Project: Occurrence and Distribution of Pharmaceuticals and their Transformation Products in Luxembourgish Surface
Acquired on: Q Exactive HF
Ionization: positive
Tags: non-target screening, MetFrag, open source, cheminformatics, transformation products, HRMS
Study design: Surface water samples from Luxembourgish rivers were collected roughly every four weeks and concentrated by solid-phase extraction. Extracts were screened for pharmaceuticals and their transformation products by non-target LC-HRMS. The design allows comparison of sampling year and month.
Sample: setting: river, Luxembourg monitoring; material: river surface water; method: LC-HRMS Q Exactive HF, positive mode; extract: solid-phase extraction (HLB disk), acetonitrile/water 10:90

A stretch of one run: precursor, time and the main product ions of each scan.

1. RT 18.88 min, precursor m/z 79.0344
mass  rel_int [%]
63.9979  100
61.0108  35
62.0186  8
62.9901  4

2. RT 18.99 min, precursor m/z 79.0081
mass  rel_int [%]
63.9979  100
61.0108  35
62.0186  8
62.9901  4

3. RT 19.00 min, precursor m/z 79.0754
mass  rel_int [%]
63.9979  100
61.0108  35
62.0187  8
62.9901  3

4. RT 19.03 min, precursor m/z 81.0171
mass  rel_int [%]
81.0172  100
65.9937  60
63.0067  21
64.0145  5
79.0543  3
64.9859  2
61.0109  1
54.0422  1
53.0389  1

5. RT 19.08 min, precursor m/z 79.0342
mass  rel_int [%]
63.9979  100
61.0108  35
62.0187  9
62.9901  4

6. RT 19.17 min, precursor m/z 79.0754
mass  rel_int [%]
63.9979  100
61.0108  35
62.0187  8
62.9901  4

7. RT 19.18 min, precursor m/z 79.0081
mass  rel_int [%]
63.9979  100
61.0108  35
62.0187  8
62.9901  4

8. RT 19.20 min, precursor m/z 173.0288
mass  rel_int [%]
159.0134  100
173.0291  27
130.9821  10
144.9977  10
156.9978  6
116.9664  6
111.0443  4
131.0858  4
155.0704  3
145.1015  2

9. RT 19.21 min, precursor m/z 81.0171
mass  rel_int [%]
81.0172  100
65.9937  61
63.0067  21
64.0145  5
79.0544  2
64.9859  2
61.0109  1
54.0423  1

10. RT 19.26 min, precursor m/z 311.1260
mass  rel_int [%]
142.9388  100
311.1270  38
95.0857  2
109.1013  2
293.1904  2
251.1793  2
81.0700  1
265.1959  1
62.9819  1
293.1535  1

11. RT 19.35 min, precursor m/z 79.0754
mass  rel_int [%]
63.9979  100
61.0108  34
62.0187  9
62.9901  4

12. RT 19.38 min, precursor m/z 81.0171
mass  rel_int [%]
81.0172  100
65.9937  61
63.0067  20
64.0145  5
79.0544  2
64.9859  2
61.0109  1
53.0389  1

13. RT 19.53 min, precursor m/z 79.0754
mass  rel_int [%]
63.9979  100
61.0109  34
62.0187  8
62.9901  4

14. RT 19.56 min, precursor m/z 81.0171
mass  rel_int [%]
81.0172  100
65.9937  60
63.0067  22
64.0145  5
79.0543  3
64.9860  2
53.0389  1
61.0109  1

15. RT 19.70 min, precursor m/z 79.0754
mass  rel_int [%]
63.9979  100
61.0109  35
62.0187  9
62.9901  4

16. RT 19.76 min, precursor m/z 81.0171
mass  rel_int [%]
81.0172  100
65.9937  61
63.0067  22
64.0145  5
79.0543  3
64.9859  2

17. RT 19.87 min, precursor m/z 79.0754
mass  rel_int [%]
63.9979  100
61.0108  34
62.0187  9
62.9901  4

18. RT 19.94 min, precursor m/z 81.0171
mass  rel_int [%]
81.0172  100
65.9937  61
63.0067  23
64.0145  5
64.9859  3
79.0544  2
61.0109  1
54.0422  1

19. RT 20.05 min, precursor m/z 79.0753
mass  rel_int [%]
63.9979  100
61.0108  35
62.0186  8
62.9901  3

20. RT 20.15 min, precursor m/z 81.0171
mass  rel_int [%]
81.0172  100
65.9937  61
63.0067  22
64.0145  5
79.0544  2
64.9859  2
61.0109  1
54.0422  1

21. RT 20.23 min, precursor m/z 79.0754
mass  rel_int [%]
63.9979  100
61.0108  35
62.0187  8
62.9901  4

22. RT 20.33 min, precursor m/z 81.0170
mass  rel_int [%]
81.0172  100
65.9937  61
63.0067  22
64.0145  5
64.9859  2
79.0544  2
61.0109  1
54.0422  1

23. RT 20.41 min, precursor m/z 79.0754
mass  rel_int [%]
63.9979  100
61.0108  34
62.0187  8
62.9901  4

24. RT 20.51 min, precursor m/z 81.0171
mass  rel_int [%]
81.0172  100
65.9937  64
63.0067  20
64.0145  5
64.9860  2
79.0544  2
61.0110  1
54.0422  1

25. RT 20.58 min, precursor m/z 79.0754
mass  rel_int [%]
63.9979  100
61.0108  34
62.0187  8
62.9901  4

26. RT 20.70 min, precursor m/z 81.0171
mass  rel_int [%]
81.0172  100
65.9937  61
63.0067  21
64.0145  5
64.9859  2
79.0542  2
61.0109  1
54.0423  1

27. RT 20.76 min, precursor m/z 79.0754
mass  rel_int [%]
63.9979  100
61.0108  36
62.0186  8
62.9901  4

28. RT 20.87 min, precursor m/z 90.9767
mass  rel_int [%]
65.0388  100
72.6959  25
72.7394  23
89.3638  21
82.4313  21
53.6117  21
51.5731  19
52.5699  19
86.2334  19
75.8487  19

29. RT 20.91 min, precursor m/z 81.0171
mass  rel_int [%]
81.0172  100
65.9937  63
63.0067  23
64.0145  6
64.9859  2
79.0543  1
61.0109  1
54.0422  1

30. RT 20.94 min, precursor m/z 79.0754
mass  rel_int [%]
63.9979  100
61.0109  35
62.0187  9
62.9901  4

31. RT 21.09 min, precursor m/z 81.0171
mass  rel_int [%]
81.0172  100
65.9937  61
63.0067  21
64.0145  5
79.0543  2
64.9859  2
61.0109  1
54.0422  1

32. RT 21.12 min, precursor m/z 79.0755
mass  rel_int [%]
63.9979  100
61.0109  34
62.0187  8
62.9901  4

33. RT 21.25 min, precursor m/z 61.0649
mass  rel_int [%]
61.0651  100
61.0109  11
61.0399  5

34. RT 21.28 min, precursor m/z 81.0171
mass  rel_int [%]
81.0172  100
65.9937  61
63.0067  21
64.0145  5
64.9859  2
79.0543  2
61.0109  1

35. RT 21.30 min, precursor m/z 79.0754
mass  rel_int [%]
63.9979  100
61.0108  34
62.0187  8
62.9901  4

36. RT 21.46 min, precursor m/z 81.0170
mass  rel_int [%]
81.0172  100
65.9937  63
63.0067  21
64.0145  5
64.9859  2
79.0544  1
61.0109  1
54.0422  1

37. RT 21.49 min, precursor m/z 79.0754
mass  rel_int [%]
63.9979  100
61.0108  34
62.0186  8
62.9901  4

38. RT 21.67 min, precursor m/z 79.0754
mass  rel_int [%]
63.9979  100
61.0109  34
62.0187  8
62.9901  4

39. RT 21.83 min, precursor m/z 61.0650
mass  rel_int [%]
61.0651  100
61.0109  13
61.0399  5
61.0873  1

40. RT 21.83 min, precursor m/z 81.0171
mass  rel_int [%]
81.0172  100
65.9937  60
63.0067  21
64.0145  5
64.9859  2
79.0543  2
61.0109  1
54.0422  1

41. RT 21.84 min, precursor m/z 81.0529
mass  rel_int [%]
81.0530  100
65.9937  63
63.0067  23
64.0145  5
64.9859  2
79.0544  1
61.0109  1
54.0422  1

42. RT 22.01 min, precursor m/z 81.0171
mass  rel_int [%]
81.0172  100
65.9937  63
63.0067  21
64.0145  6
64.9859  2
79.0544  2
61.0110  1
54.0423  1
53.0389  1

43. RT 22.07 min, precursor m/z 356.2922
mass  rel_int [%]
142.9389  100
182.2276  42
254.7943  41
266.8823  41

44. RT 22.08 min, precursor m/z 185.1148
mass  rel_int [%]
185.1152  100
139.0425  9
149.1568  5

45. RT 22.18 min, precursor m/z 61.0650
mass  rel_int [%]
61.0650  100
61.0844  15
61.0109  11
61.0399  5

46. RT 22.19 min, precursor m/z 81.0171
mass  rel_int [%]
81.0172  100
65.9937  64
63.0067  20
64.0145  5
64.9859  2
79.0545  2
61.0109  1
54.0423  1

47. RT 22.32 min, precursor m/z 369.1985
mass  rel_int [%]
301.2115  100
90.9768  26
327.0785  6
86.0603  5
161.1331  4
109.1012  3
95.0858  3
103.0869  2
123.1174  2
83.0857  2

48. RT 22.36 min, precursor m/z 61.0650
mass  rel_int [%]
61.0651  100
61.0844  15
61.0109  12
61.0399  5

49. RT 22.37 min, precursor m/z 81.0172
mass  rel_int [%]
81.0172  100
65.9937  63
63.0067  21
64.0145  5
64.9859  2
79.0544  2
53.0389  1
61.0109  1
54.0423  1

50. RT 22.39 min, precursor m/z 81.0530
mass  rel_int [%]
81.0530  100
65.9937  54
63.0067  20
64.0145  4
64.9859  2
79.0543  2
54.0423  1
61.0109  1

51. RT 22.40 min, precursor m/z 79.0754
mass  rel_int [%]
63.9979  100
61.0108  34
62.0186  8
62.9901  4

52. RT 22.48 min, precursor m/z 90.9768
mass  rel_int [%]
65.0389  100
82.7412  34
60.9754  30
50.1306  29

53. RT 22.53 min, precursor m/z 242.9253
mass  rel_int [%]
106.9507  100
217.9031  16

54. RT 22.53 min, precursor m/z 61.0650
mass  rel_int [%]
61.0650  100
61.0844  17
61.0109  11
61.0399  5

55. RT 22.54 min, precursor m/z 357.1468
mass  rel_int [%]
357.1475  100
144.9342  3
52.0048  2
65.0369  2
236.0899  2
106.0773  2
251.7931  2
131.9615  2

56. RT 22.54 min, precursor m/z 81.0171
mass  rel_int [%]
81.0172  100
65.9937  60
63.0067  21
64.0145  5
64.9859  2
79.0543  2
61.0109  1
54.0422  1
53.0389  1

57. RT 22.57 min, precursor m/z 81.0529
mass  rel_int [%]
81.0530  100
65.9938  62
63.0067  21
64.0145  5
64.9859  2
79.0544  2
61.0109  1
54.0423  1

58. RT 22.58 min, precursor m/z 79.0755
mass  rel_int [%]
63.9979  100
61.0109  34
62.0187  8
62.9901  3

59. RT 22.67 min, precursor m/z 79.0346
mass  rel_int [%]
63.9979  100
61.0108  34
62.0186  8
62.9901  4

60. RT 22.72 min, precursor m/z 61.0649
mass  rel_int [%]
61.0650  100
61.0844  20
61.0109  11
61.0399  5

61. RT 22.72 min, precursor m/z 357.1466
mass  rel_int [%]
357.1473  100
144.9344  4
205.0696  2
75.9208  2
272.8447  1
62.0926  1

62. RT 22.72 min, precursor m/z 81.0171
mass  rel_int [%]
81.0172  100
65.9937  62
63.0067  22
64.0145  5
64.9859  2
79.0544  1
61.0108  1
54.0423  1

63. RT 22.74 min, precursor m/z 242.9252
mass  rel_int [%]
106.9508  100
50.9743  28
185.1124  22

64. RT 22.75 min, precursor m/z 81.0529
mass  rel_int [%]
81.0530  100
65.9937  55
63.0067  19
64.0145  5
64.9860  2
79.0545  1
54.0423  1
61.0109  1

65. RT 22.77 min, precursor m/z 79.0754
mass  rel_int [%]
63.9979  100
61.0108  34
62.0187  8
62.9901  4

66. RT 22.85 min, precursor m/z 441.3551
mass  rel_int [%]
441.3546  100
315.1569  10
171.0054  3
189.0161  2
149.0967  1

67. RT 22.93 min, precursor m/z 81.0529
mass  rel_int [%]
81.0530  100
65.9937  56
63.0067  19
64.0145  4
64.9859  2
79.0543  2
54.0423  1
61.0109  1
53.0389  1

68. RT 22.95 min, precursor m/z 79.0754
mass  rel_int [%]
63.9979  100
61.0108  34
62.0187  8
62.9901  4

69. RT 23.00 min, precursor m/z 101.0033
mass  rel_int [%]
59.0494  100

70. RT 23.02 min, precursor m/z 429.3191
mass  rel_int [%]
429.3194  100
207.0923  14
195.1500  3
359.0294  2
91.0578  2
206.0949  1
291.9657  1
348.1871  1
375.9509  1
415.1098  1

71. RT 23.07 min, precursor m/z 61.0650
mass  rel_int [%]
61.0651  100
61.0844  22
61.0109  13
61.0399  5

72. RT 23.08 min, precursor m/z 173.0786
mass  rel_int [%]
159.0134  100
173.0788  88
130.9821  11
144.9977  11
116.9664  6
156.9976  6
155.0705  2
171.0131  2
154.9823  1
111.0443  1

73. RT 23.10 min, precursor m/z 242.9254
mass  rel_int [%]
106.9508  100
164.8033  22
150.9095  19

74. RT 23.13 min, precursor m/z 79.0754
mass  rel_int [%]
63.9979  100
61.0109  34
62.0187  8
62.9901  4

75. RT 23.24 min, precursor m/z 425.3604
mass  rel_int [%]
425.3606  100
365.1939  19
357.1473  10
281.1362  6
309.1309  1
207.0632  1
327.1423  1
383.2047  1
322.3109  1
369.1523  1

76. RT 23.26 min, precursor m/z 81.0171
mass  rel_int [%]
81.0173  100
65.9938  64
63.0067  21
64.0145  5
64.9859  2
79.0544  1
54.0423  1
61.0109  1
53.0390  1

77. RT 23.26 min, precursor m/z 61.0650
mass  rel_int [%]
61.0651  100
61.0844  25
61.0110  12
61.0399  5

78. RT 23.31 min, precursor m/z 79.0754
mass  rel_int [%]
63.9979  100
61.0109  35
62.0187  8
62.9901  4

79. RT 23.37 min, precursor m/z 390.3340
mass  rel_int [%]
360.3241  100
390.3333  4
181.9085  3
81.0701  3
139.1304  2
88.8788  2
84.1017  2

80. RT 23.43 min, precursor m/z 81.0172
mass  rel_int [%]
81.0172  100
65.9937  60
63.0067  21
64.0145  4
64.9859  2
79.0543  2
54.0423  1
53.0389  1
61.0110  1

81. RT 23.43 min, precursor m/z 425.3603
mass  rel_int [%]
425.3607  100
365.1940  44
281.1363  16
357.1474  14
309.1313  3
322.3108  3
207.0631  3
327.1416  3
369.1520  3
383.2053  1

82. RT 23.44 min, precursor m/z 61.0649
mass  rel_int [%]
61.0651  100
61.0844  31
61.0109  14
61.0399  5

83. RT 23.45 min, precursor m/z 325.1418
mass  rel_int [%]
142.9389  100
325.1422  38
86.0965  3
91.0545  2
114.8547  1
103.8835  1
298.7534  1
296.6928  1
276.0739  1
99.1058  1

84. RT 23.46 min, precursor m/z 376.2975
mass  rel_int [%]
218.1603  100
140.0413  99
265.2332  81

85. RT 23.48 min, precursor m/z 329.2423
mass  rel_int [%]
329.2449  100
129.0184  13
287.1467  10
204.9498  5
82.9410  4

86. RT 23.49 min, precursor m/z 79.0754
mass  rel_int [%]
63.9979  100
61.0109  34
62.0187  9
62.9901  3

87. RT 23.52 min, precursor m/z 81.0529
mass  rel_int [%]
81.0530  100
65.9938  52
63.0067  18
64.0145  4
79.0544  3
64.9860  2
53.0389  1
54.0423  1
61.0109  1

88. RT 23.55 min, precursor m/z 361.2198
mass  rel_int [%]
361.2200  100
94.0654  2
208.1978  1
95.0686  1
129.0181  1

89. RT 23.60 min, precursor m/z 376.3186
mass  rel_int [%]
376.3192  100
179.9949  2
262.7236  2
91.8689  1

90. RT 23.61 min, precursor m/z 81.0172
mass  rel_int [%]
81.0172  100
65.9938  63
63.0067  22
64.0145  5
79.0543  2
64.9859  2
54.0422  1
53.0389  1
61.0110  1

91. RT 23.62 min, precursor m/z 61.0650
mass  rel_int [%]
61.0651  100
61.0844  37
61.0109  14
61.0400  5
61.0417  1

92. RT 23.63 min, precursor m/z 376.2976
mass  rel_int [%]
211.9442  100
64.9872  69
56.9724  68
74.0186  66

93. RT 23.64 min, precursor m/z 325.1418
mass  rel_int [%]
142.9389  100
325.1425  40
86.0966  3
318.2928  1
122.1170  1
91.0543  1
83.8861  1
258.7664  1

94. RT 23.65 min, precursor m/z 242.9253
mass  rel_int [%]
106.9509  100
234.8613  20
238.9459  17

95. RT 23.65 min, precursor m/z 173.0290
mass  rel_int [%]
159.0134  100
173.0291  26
144.9977  9
130.9821  9
116.9664  6
156.9979  6
111.0445  2
141.0027  2
154.9820  1
155.0704  1

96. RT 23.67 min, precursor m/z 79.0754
mass  rel_int [%]
63.9979  100
61.0109  34
62.0187  8
62.9901  4

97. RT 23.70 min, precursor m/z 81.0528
mass  rel_int [%]
81.0530  100
65.9938  61
63.0067  21
64.0145  4
64.9859  2
79.0544  2
54.0422  1
61.0109  1

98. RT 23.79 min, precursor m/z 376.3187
mass  rel_int [%]
376.3191  100
253.1925  2
99.0473  2
177.0553  2
79.0629  1

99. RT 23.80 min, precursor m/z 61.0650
mass  rel_int [%]
61.0651  100
61.0844  46
61.0109  17
61.0399  4

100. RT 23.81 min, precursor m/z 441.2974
mass  rel_int [%]
441.2939  100
315.1566  18
171.0057  6
303.8224  3
